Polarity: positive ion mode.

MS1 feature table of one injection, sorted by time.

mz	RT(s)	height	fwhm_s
159.025	116	2.3e1	5
169.010	116	4.9e1	5
205.035	116	3.6e1	3
260.155	118	3.1e1	5
484.120	119	1.9e1	2
247.125	119	2.2e1	3
182.078	119	1.6e1	4
702.122	120	1.9e1	4
114.972	121	1.4e1	4
116.071	122	2.3e1	5
284.097	123	4.5e1	3
133.104	123	4.7e1	3
114.969	124	1.6e1	3
307.079	125	2.8e1	11
145.929	126	1.7e1	6
141.959	126	6.0e1	29
322.079	126	1.2e1	4
113.966	127	4.2e1	6
334.158	127	4.1e1	3
184.059	128	2.3e1	4
171.027	128	1.7e1	3
268.106	129	1.6e1	7
111.019	129	1.2e1	17
128.949	130	4.8e1	8
123.043	130	1.5e1	3
186.952	130	2.0e1	4
156.967	131	1.2e1	6
478.095	131	1.6e1	3
145.933	132	1.2e1	3
186.956	134	2.1e1	8
117.936	135	1.3e1	11
203.137	136	2.8e1	3
140.045	138	1.8e1	2
303.148	138	1.2e1	2
388.211	140	1.5e1	5
114.971	141	1.5e1	9
179.049	143	1.9e1	6
130.967	143	5.5e1	30
271.070	143	2.0e1	3
217.159	143	2.0e1	3
111.021	144	1.9e1	4
121.082	146	2.0e1	3
112.956	146	1.6e1	4
114.071	146	1.2e1	6
156.968	147	1.2e1	4
187.060	147	2.5e1	2
114.964	147	1.3e1	5
247.129	148	6.8e1	3
117.932	148	1.7e1	3
141.958	149	4.3e1	51
158.001	149	1.2e1	13
141.960	149	4.9e1	5
111.018	149	2.0e1	8
452.174	150	2.2e1	2
103.053	153	2.5e1	2
107.049	153	1.4e1	3
149.055	154	2.4e1	4
452.166	154	1.9e1	4
128.950	154	5.2e1	32
141.961	156	3.3e1	4
179.066	156	1.9e1	5
379.153	156	1.6e1	4
344.083	157	1.6e1	5
249.127	159	1.2e1	3
195.121	160	2.4e1	4
171.061	160	2.2e1	2
115.967	161	1.2e1	6
113.964	161	5.3e1	48
308.088	162	6.0e1	7
202.106	162	2.0e1	4
221.121	163	3.4e1	4
114.973	165	2.0e1	5
111.020	165	2.1e1	4
158.083	165	1.2e1	3
404.144	166	7.3e1	7
259.039	167	5.8e1	3
159.026	167	3.4e1	2
115.962	167	1.2e1	7
114.968	168	1.5e1	7
143.957	168	1.3e1	5
111.021	170	1.7e1	4
111.989	172	1.4e1	5
186.958	175	3.2e1	16
111.985	176	1.5e1	3
143.959	178	1.2e1	6
112.956	179	1.3e1	8
128.952	181	5.0e1	20
111.019	181	2.6e1	11
298.099	182	4.2e1	5
111.978	183	1.3e1	6
186.954	183	3.2e1	9
113.964	184	6.4e1	92
253.118	185	3.3e1	2
149.947	186	1.6e1	4
186.958	186	2.9e1	6
114.969	187	1.8e1	8
115.963	187	1.6e1	6
157.078	188	1.3e1	2
111.016	191	2.5e1	4
189.076	192	6.4e1	5
112.962	192	1.2e1	5
209.087	193	1.5e1	4
353.086	193	3.7e1	3
145.928	193	1.4e1	7
186.955	194	3.2e1	8
169.980	194	1.2e1	6
599.157	194	1.3e1	3
114.968	195	1.2e1	3
158.003	195	1.6e1	4
141.957	197	4.4e1	6
111.980	197	1.6e1	6
115.966	197	1.4e1	5
114.974	197	1.2e1	3
420.144	197	3.4e1	3
727.199	197	1.9e1	5
117.938	198	1.2e1	4
111.018	199	2.8e1	12
383.092	199	1.9e1	3
128.949	200	4.5e1	5
170.053	200	1.4e1	6
130.966	201	5.8e1	59
581.157	202	2.1e1	5
111.983	202	1.7e1	5
263.135	202	1.3e1	3
209.149	202	1.2e1	3
599.160	202	3.8e1	5
581.138	203	3.3e1	5
114.085	203	1.3e1	4
128.951	207	5.5e1	33
115.963	207	1.5e1	7
112.959	208	1.7e1	5
186.955	208	3.6e1	12
112.014	210	1.2e1	7
611.151	211	6.2e1	4
158.000	211	2.0e1	4
145.928	213	1.9e1	5
347.130	213	6.8e1	3
117.089	213	2.6e1	3
141.960	215	4.9e1	33
608.098	216	6.9e1	3
1215.206	216	3.8e1	4
680.067	216	3.1e1	3
635.068	216	3.1e1	4
318.030	216	1.5e1	3
603.129	217	6.6e1	3
693.073	217	6.1e1	3
607.600	217	3.7e1	2
544.024	217	1.2e1	2
128.953	218	4.4e1	5
727.198	220	2.5e1	4
145.929	220	1.3e1	4
147.042	222	2.0e1	2
773.213	222	1.4e1	4
186.958	222	3.8e1	9
744.183	222	1.3e1	4
401.153	223	2.9e1	5
110.016	223	1.3e1	4
112.012	224	1.3e1	6
130.966	224	5.3e1	26
128.952	224	4.8e1	5
186.955	226	3.0e1	4
114.969	226	1.4e1	5
407.162	226	1.8e1	5
635.065	227	5.5e1	4
1183.257	227	4.2e1	4
609.097	227	3.5e1	7
1795.341	227	3.4e1	3
680.056	228	6.9e1	5
1216.216	228	4.6e1	4
615.161	228	3.1e1	4
1194.293	228	1.9e1	3
606.596	228	1.5e1	4
547.587	228	1.3e1	4
318.032	228	2.6e1	4
675.092	229	2.3e1	3
629.127	229	2.0e1	4
925.120	229	1.4e1	3
545.078	229	1.2e1	4
406.167	229	6.2e1	7
111.017	229	1.8e1	3
145.932	229	1.4e1	3
406.161	230	6.3e1	13
727.201	230	3.4e1	3
113.962	231	4.3e1	4
595.131	231	2.9e1	3
245.183	231	6.5e1	3
636.068	231	2.2e1	7
159.962	232	1.2e1	5
422.155	232	7.4e1	4
1199.216	232	3.3e1	3
619.093	232	2.1e1	4
568.150	233	7.4e1	3
587.139	233	6.5e1	4
600.115	233	3.4e1	4
423.179	233	2.0e1	4
618.059	233	2.8e1	3
548.129	233	2.7e1	5
1129.279	233	1.7e1	3
233.083	234	7.2e1	2
411.189	235	1.8e1	4
333.039	235	2.5e1	4
177.055	235	1.5e1	3
1275.219	236	6.7e1	2
141.956	236	3.7e1	10
545.030	236	3.4e1	3
663.071	236	2.2e1	4
448.091	236	1.5e1	6
515.137	236	6.8e1	3
634.132	236	3.4e1	3
787.194	237	3.4e1	3
115.967	237	1.4e1	10
141.961	238	4.1e1	4
422.160	238	6.9e1	3
111.980	238	1.5e1	4
177.047	239	1.3e1	5
158.001	239	1.4e1	5
112.957	240	1.2e1	4
112.014	242	1.7e1	8
653.802	242	1.4e1	3
110.017	242	1.2e1	7
597.140	243	1.4e1	5
708.044	243	1.3e1	4
664.066	243	7.2e1	3
1184.206	244	5.8e1	3
665.079	244	5.4e1	3
1746.354	244	4.5e1	3
584.125	244	2.4e1	2
588.131	244	5.2e1	4
1520.271	245	4.8e1	3
727.206	245	6.3e1	4
434.022	245	5.9e1	4
1295.183	246	4.2e1	3
581.159	246	3.8e1	6
186.953	246	2.7e1	5
110.015	246	1.2e1	3
447.091	247	2.2e1	4
773.183	249	5.0e1	3
618.063	249	6.5e1	4
1182.202	250	5.3e1	2
664.057	250	3.9e1	6
1130.310	250	2.3e1	3
957.119	250	1.2e1	4
159.961	250	1.4e1	9
181.046	252	4.6e1	3
375.130	252	1.5e1	3
112.957	252	1.2e1	4
159.100	252	1.6e1	4
111.981	252	1.6e1	8
100.507	253	1.2e1	8
168.062	255	1.3e1	3
237.191	255	2.3e1	4
332.125	255	1.5e1	3
449.106	257	3.4e1	3
633.113	257	2.7e1	5
619.128	257	2.1e1	3
599.405	258	2.0e1	4
114.971	260	1.2e1	4
186.957	261	3.9e1	21
112.959	261	1.4e1	6
130.965	262	5.9e1	21
145.931	262	1.4e1	5
112.016	263	1.5e1	6
810.104	263	5.1e1	3
779.167	263	4.9e1	3
197.078	263	3.9e1	3
105.033	263	3.8e1	2
518.213	263	2.1e1	5
611.152	264	3.2e1	2
664.079	264	3.0e1	4
665.076	264	2.1e1	5
421.060	265	3.0e1	3
1464.223	265	1.7e1	4
373.240	265	1.2e1	4
1302.249	265	4.0e1	3
840.113	265	3.8e1	4
340.054	265	2.3e1	3
113.964	268	5.8e1	26
110.019	268	1.8e1	4
128.951	269	5.8e1	28
579.159	269	3.4e1	4
593.143	269	3.1e1	4
736.740	270	2.5e1	4
802.216	270	2.2e1	4
111.979	271	2.2e1	6
112.018	271	1.3e1	3
653.129	271	3.8e1	4
579.170	271	2.8e1	5
716.123	271	1.9e1	3
279.168	272	5.7e1	2
565.148	272	4.8e1	5
593.156	272	4.0e1	5
145.928	274	1.7e1	10
114.968	274	1.2e1	4
757.197	274	6.0e1	3
111.018	274	4.7e1	15
154.994	275	1.3e1	5
115.966	277	2.0e1	3
111.984	277	2.1e1	8
581.135	278	2.8e1	6
128.951	278	5.2e1	16
358.143	279	4.9e1	4
323.127	279	7.2e1	4
543.180	279	5.7e1	4
669.154	279	3.9e1	2
520.191	280	7.1e1	3
111.020	280	3.8e1	7
609.182	280	3.6e1	6
312.125	280	3.6e1	2
137.063	280	2.2e1	3
596.162	280	2.2e1	4
111.979	280	1.7e1	4
375.000	281	2.4e1	3
565.159	281	1.9e1	3
545.181	281	2.0e1	4
540.238	282	3.5e1	2
303.040	282	1.9e1	3
464.121	283	7.2e1	3
169.974	283	1.4e1	6
186.957	283	3.9e1	11
557.162	283	2.4e1	3
112.964	283	1.8e1	4
831.228	284	2.8e1	6
448.088	284	1.4e1	3
159.959	285	1.4e1	6
186.951	285	3.4e1	5
479.115	286	5.1e1	4
110.020	286	2.1e1	3
479.110	286	4.3e1	3
344.252	286	1.8e1	3
145.928	286	1.7e1	5
115.963	286	1.6e1	8
143.958	287	1.1e1	5
130.966	288	6.0e1	6
141.959	288	5.5e1	39
112.016	288	1.8e1	8
375.003	290	4.5e1	3
165.051	290	2.1e1	4
177.055	291	6.2e1	5
856.137	291	3.1e1	2
800.200	291	3.4e1	4
428.069	291	3.2e1	4
803.484	291	2.3e1	3
1293.333	291	1.5e1	2
834.236	291	1.4e1	3
186.956	292	3.6e1	3
763.177	292	3.2e1	4
624.277	292	2.0e1	5
797.668	292	3.1e1	2
827.142	292	2.7e1	6
1541.407	292	2.1e1	3
786.214	292	1.6e1	4
1572.437	292	1.6e1	3
211.125	292	1.3e1	3
413.067	293	3.7e1	6
1595.315	293	3.2e1	4
770.192	293	3.4e1	5
414.065	293	2.5e1	5
625.173	294	2.5e1	6
112.959	294	1.2e1	4
385.126	294	6.0e1	5
301.072	295	2.2e1	4
509.131	295	3.3e1	5
143.959	295	1.2e1	2
225.075	297	2.9e1	2
112.012	297	1.8e1	2
207.066	297	5.1e1	5
186.955	297	4.4e1	2
516.162	297	2.2e1	3
111.979	298	2.5e1	5
596.164	298	2.1e1	9
594.261	299	3.9e1	3
157.999	299	1.6e1	7
595.170	300	6.3e1	6
671.180	300	5.4e1	4
158.004	300	1.2e1	4
534.206	300	1.8e1	4
624.282	301	1.7e1	3
594.272	301	4.1e1	9
112.017	301	2.7e1	9
100.508	301	1.5e1	11
569.304	303	2.2e1	4
661.159	303	1.6e1	4
341.135	303	1.3e1	3
589.185	304	2.1e1	4
130.967	304	6.9e1	27
595.172	304	5.3e1	5
100.505	305	2.2e1	4
509.132	306	3.5e1	3
447.180	306	3.5e1	4
442.225	306	2.3e1	2
112.959	306	1.2e1	5
177.056	307	1.6e1	4
141.960	307	5.3e1	9
114.973	307	1.8e1	7
317.026	308	6.8e1	4
186.956	308	4.4e1	9
569.173	308	4.2e1	3
551.173	308	1.5e1	4
793.196	309	1.1e1	4
126.957	310	1.2e1	10
